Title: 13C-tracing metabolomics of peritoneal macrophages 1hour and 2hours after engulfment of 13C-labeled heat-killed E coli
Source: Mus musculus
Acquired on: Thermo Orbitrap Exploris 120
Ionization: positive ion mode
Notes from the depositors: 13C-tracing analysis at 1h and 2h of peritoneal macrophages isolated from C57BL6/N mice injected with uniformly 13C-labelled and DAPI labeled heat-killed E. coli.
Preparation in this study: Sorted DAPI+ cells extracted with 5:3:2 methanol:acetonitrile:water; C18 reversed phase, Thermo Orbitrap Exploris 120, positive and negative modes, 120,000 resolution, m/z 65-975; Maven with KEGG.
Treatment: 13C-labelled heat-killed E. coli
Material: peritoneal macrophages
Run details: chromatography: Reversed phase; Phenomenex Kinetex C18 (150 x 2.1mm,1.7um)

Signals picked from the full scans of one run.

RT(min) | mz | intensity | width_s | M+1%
3.43 | 176.106 | 8.0e4 | 9 | -
3.43 | 208.119 | 5.5e4 | 25 | -
3.43 | 181.145 | 1.6e5 | 2 | -
3.43 | 218.140 | 7.8e4 | 8 | -
3.43 | 235.167 | 7.7e4 | 7 | -
3.44 | 97.076 | 9.4e5 | 8 | -
3.44 | 123.079 | 5.5e5 | 8 | 5
3.44 | 140.082 | 4.3e5 | 8 | -
3.44 | 125.090 | 1.8e5 | 8 | -
3.44 | 107.061 | 1.5e5 | 8 | -
3.44 | 108.056 | 6.0e4 | 7 | -
3.44 | 245.151 | 5.7e4 | 13 | -
3.45 | 776.233 | 6.9e4 | 3 | 78
3.45 | 765.526 | 5.8e4 | 15 | -
3.45 | 112.520 | 1.1e5 | 3 | -
3.47 | 807.573 | 1.9e5 | 27 | -
3.47 | 764.523 | 1.3e5 | 14 | -
3.47 | 690.507 | 6.3e4 | 16 | -
3.48 | 112.520 | 1.2e5 | 2 | -
3.51 | 473.324 | 8.2e4 | 2 | -
3.51 | 531.408 | 1.9e5 | 6 | 34
3.52 | 189.113 | 9.5e4 | 19 | -
3.52 | 126.103 | 8.1e5 | 3 | -
3.52 | 175.098 | 1.9e5 | 13 | -
3.52 | 128.082 | 7.3e4 | 15 | -
3.52 | 162.103 | 5.9e4 | 23 | -
3.53 | 101.108 | 1.0e5 | 2 | -
3.53 | 220.156 | 9.9e4 | 12 | -
3.53 | 177.077 | 7.0e4 | 17 | -
3.53 | 134.071 | 7.1e4 | 6 | -
3.54 | 553.390 | 4.9e5 | 8 | 31
3.54 | 576.466 | 6.2e4 | 6 | -
3.55 | 204.124 | 1.7e5 | 18 | -
3.55 | 176.093 | 1.3e5 | 14 | -
3.55 | 216.124 | 6.6e4 | 2 | -
3.56 | 140.118 | 2.9e5 | 8 | -
3.56 | 125.107 | 2.1e5 | 5 | -
3.56 | 114.103 | 1.9e5 | 7 | -
3.56 | 142.134 | 1.1e5 | 7 | -
3.56 | 139.123 | 7.9e4 | 2 | -
3.56 | 430.914 | 7.3e4 | 14 | -
3.56 | 127.123 | 5.6e4 | 10 | -
3.56 | 110.071 | 1.1e6 | 11 | -
3.56 | 101.071 | 8.3e5 | 11 | -
3.56 | 142.098 | 1.5e5 | 7 | -
3.56 | 96.068 | 1.3e5 | 3 | -
3.57 | 97.076 | 1.1e6 | 9 | -
3.57 | 122.071 | 4.9e5 | 11 | 7
3.57 | 101.035 | 4.8e5 | 4 | -
3.57 | 136.087 | 3.5e5 | 5 | -
3.57 | 113.108 | 2.6e5 | 8 | -
3.57 | 95.061 | 2.2e5 | 5 | -
3.57 | 74.060 | 2.2e5 | 5 | -
3.57 | 131.082 | 1.9e5 | 9 | -
3.57 | 109.076 | 1.7e5 | 13 | -
3.57 | 70.065 | 1.6e5 | 2 | -
3.57 | 148.087 | 1.1e5 | 11 | -
3.57 | 76.039 | 1.0e5 | 4 | -
3.57 | 127.087 | 7.5e4 | 11 | -
3.57 | 123.092 | 6.1e4 | 10 | -
3.57 | 181.108 | 7.0e4 | 11 | -
3.57 | 519.514 | 5.9e4 | 8 | -
3.58 | 413.266 | 3.1e5 | 2 | 25
3.58 | 391.284 | 4.1e5 | 2 | 23
3.58 | 173.082 | 6.9e4 | 25 | -
3.59 | 541.496 | 7.9e4 | 11 | 38
3.59 | 430.381 | 8.5e4 | 6 | 36
3.59 | 423.252 | 6.5e4 | 2 | -
3.60 | 216.124 | 5.3e4 | 2 | -
3.60 | 429.373 | 8.3e4 | 5 | -
3.60 | 610.489 | 7.0e4 | 2 | -
3.61 | 87.092 | 9.9e5 | 7 | -
3.61 | 153.114 | 9.4e5 | 15 | 9
3.61 | 112.087 | 8.9e5 | 11 | -
3.61 | 111.092 | 8.6e5 | 11 | -
3.61 | 163.098 | 7.9e5 | 11 | 9
3.61 | 151.098 | 6.5e5 | 11 | -
3.61 | 123.079 | 5.6e5 | 5 | -
3.61 | 165.113 | 5.4e5 | 9 | -
3.61 | 167.129 | 5.1e5 | 11 | 7
3.61 | 140.082 | 4.6e5 | 6 | -
3.61 | 138.103 | 4.4e5 | 9 | -
3.61 | 99.092 | 3.8e5 | 7 | -
3.61 | 149.082 | 3.5e5 | 15 | -
3.61 | 192.124 | 3.3e5 | 12 | -
3.61 | 161.082 | 3.3e5 | 11 | -
3.61 | 179.129 | 2.9e5 | 9 | -
3.61 | 194.140 | 2.8e5 | 9 | -
3.61 | 129.066 | 2.5e5 | 11 | -
3.61 | 177.113 | 2.4e5 | 19 | -
3.61 | 152.118 | 2.4e5 | 11 | -
3.61 | 190.109 | 2.3e5 | 14 | -
3.61 | 206.140 | 2.3e5 | 9 | -
3.61 | 125.090 | 2.2e5 | 3 | -
3.61 | 178.109 | 2.1e5 | 24 | -
3.61 | 150.103 | 1.9e5 | 11 | -
3.61 | 208.156 | 1.8e5 | 9 | -
3.61 | 167.093 | 1.5e5 | 11 | -
3.61 | 196.156 | 1.5e5 | 9 | -
3.61 | 137.082 | 1.5e5 | 5 | -
3.61 | 139.098 | 1.2e5 | 10 | -
3.61 | 125.071 | 1.2e5 | 5 | -
3.61 | 193.145 | 1.1e5 | 10 | -
3.61 | 170.092 | 1.0e5 | 14 | -
3.61 | 231.135 | 8.8e4 | 19 | -
3.61 | 119.082 | 8.3e4 | 2 | -
3.61 | 165.077 | 8.1e4 | 14 | -
3.61 | 249.182 | 6.8e4 | 7 | -
3.61 | 147.067 | 6.2e4 | 5 | -
3.61 | 197.103 | 5.4e4 | 25 | -
3.61 | 232.156 | 5.4e4 | 11 | -
3.61 | 138.066 | 1.4e5 | 14 | -
3.61 | 135.079 | 8.1e4 | 5 | -
3.62 | 72.081 | 1.0e5 | 12 | -
3.62 | 217.105 | 5.6e4 | 27 | -
3.64 | 599.538 | 6.8e4 | 11 | -
3.64 | 687.443 | 1.6e5 | 6 | -
3.65 | 179.093 | 2.6e5 | 11 | -
3.65 | 98.072 | 2.0e5 | 11 | -
3.65 | 175.098 | 2.0e5 | 2 | -
3.65 | 202.109 | 1.8e5 | 11 | -
3.65 | 120.056 | 1.3e5 | 28 | -
3.65 | 200.093 | 1.2e5 | 11 | -
3.65 | 164.118 | 1.1e5 | 2 | -
3.65 | 152.082 | 1.1e5 | 2 | -
3.65 | 121.064 | 8.9e4 | 5 | -
3.65 | 96.056 | 7.9e4 | 6 | -
3.65 | 100.063 | 7.0e4 | 7 | -
3.65 | 174.090 | 6.5e4 | 4 | -
3.65 | 162.090 | 5.9e4 | 14 | -
3.65 | 483.365 | 5.8e4 | 3 | -
3.66 | 158.964 | 1.0e6 | 3 | -
3.66 | 385.178 | 1.8e5 | 5 | 25
3.66 | 105.043 | 7.4e4 | 5 | -
3.66 | 521.154 | 5.3e4 | 4 | -
3.66 | 803.544 | 1.5e5 | 2 | -
3.66 | 149.023 | 1.4e5 | 2 | -
3.67 | 454.293 | 1.1e5 | 3 | -
3.67 | 436.342 | 1.1e5 | 2 | -
3.67 | 107.061 | 2.6e5 | 6 | -
3.67 | 82.053 | 1.7e5 | 23 | -
3.67 | 82.048 | 8.1e4 | 7 | -
3.67 | 429.240 | 7.7e4 | 3 | -
3.68 | 100.059 | 5.9e4 | 7 | -
3.68 | 680.481 | 1.0e6 | 6 | 47
3.68 | 326.877 | 3.7e5 | 4 | 12
3.68 | 164.043 | 9.1e4 | 11 | -
3.68 | 118.123 | 9.0e4 | 4 | -
3.68 | 453.166 | 8.9e4 | 4 | -
3.68 | 598.827 | 7.2e4 | 3 | -
3.68 | 298.882 | 6.2e4 | 4 | -
3.69 | 184.889 | 2.4e5 | 4 | -
3.69 | 252.876 | 2.1e5 | 4 | -
3.69 | 736.543 | 1.8e5 | 2 | 49
3.69 | 320.864 | 1.8e5 | 3 | -
3.69 | 388.851 | 1.4e5 | 2 | -
3.69 | 141.102 | 1.2e5 | 6 | -
3.69 | 89.116 | 1.1e5 | 3 | -
3.69 | 354.895 | 1.1e5 | 3 | -
3.69 | 243.942 | 1.0e5 | 3 | -
3.69 | 78.724 | 9.0e4 | 3 | -
3.69 | 520.810 | 8.7e4 | 3 | -
3.69 | 452.823 | 7.7e4 | 3 | -
3.69 | 394.864 | 7.6e4 | 3 | -
3.69 | 524.826 | 6.0e4 | 2 | -
3.69 | 192.138 | 5.9e4 | 4 | -
3.69 | 76.160 | 5.8e4 | 6 | -
3.69 | 362.926 | 1.0e6 | 3 | 7
3.69 | 294.939 | 9.3e5 | 3 | 6
3.69 | 430.914 | 8.9e5 | 3 | 8
3.69 | 663.454 | 7.7e5 | 6 | 46
3.69 | 763.607 | 4.8e5 | 2 | 46
3.69 | 498.901 | 4.7e5 | 3 | -
3.69 | 420.885 | 3.7e5 | 3 | -
3.69 | 731.492 | 3.7e5 | 4 | 61
3.69 | 218.920 | 3.4e5 | 4 | -
3.69 | 416.373 | 3.4e5 | 2 | 20
3.69 | 518.376 | 2.8e5 | 2 | 31
3.69 | 162.907 | 2.6e5 | 26 | -
3.69 | 793.526 | 1.9e5 | 2 | 57
3.69 | 495.300 | 1.8e5 | 2 | 26
3.69 | 388.342 | 1.8e5 | 2 | -
3.69 | 121.966 | 1.7e5 | 4 | -
3.69 | 462.852 | 1.7e5 | 3 | -
3.69 | 434.324 | 1.5e5 | 2 | -
3.69 | 556.860 | 1.4e5 | 3 | -
3.69 | 530.839 | 1.4e5 | 3 | -
3.69 | 316.848 | 1.2e5 | 5 | -
3.69 | 368.425 | 1.2e5 | 5 | -
3.69 | 80.948 | 1.1e5 | 6 | -
3.69 | 490.345 | 9.9e4 | 2 | -
3.69 | 478.844 | 9.6e4 | 2 | -
3.69 | 722.511 | 8.6e4 | 3 | -
3.69 | 103.956 | 8.5e4 | 4 | -
3.69 | 692.835 | 8.0e4 | 2 | -
3.69 | 726.463 | 7.9e4 | 6 | 55
3.69 | 123.964 | 7.7e4 | 4 | -
3.69 | 242.848 | 7.4e4 | 3 | -
3.69 | 788.521 | 7.0e4 | 3 | -
3.69 | 490.869 | 6.6e4 | 2 | -
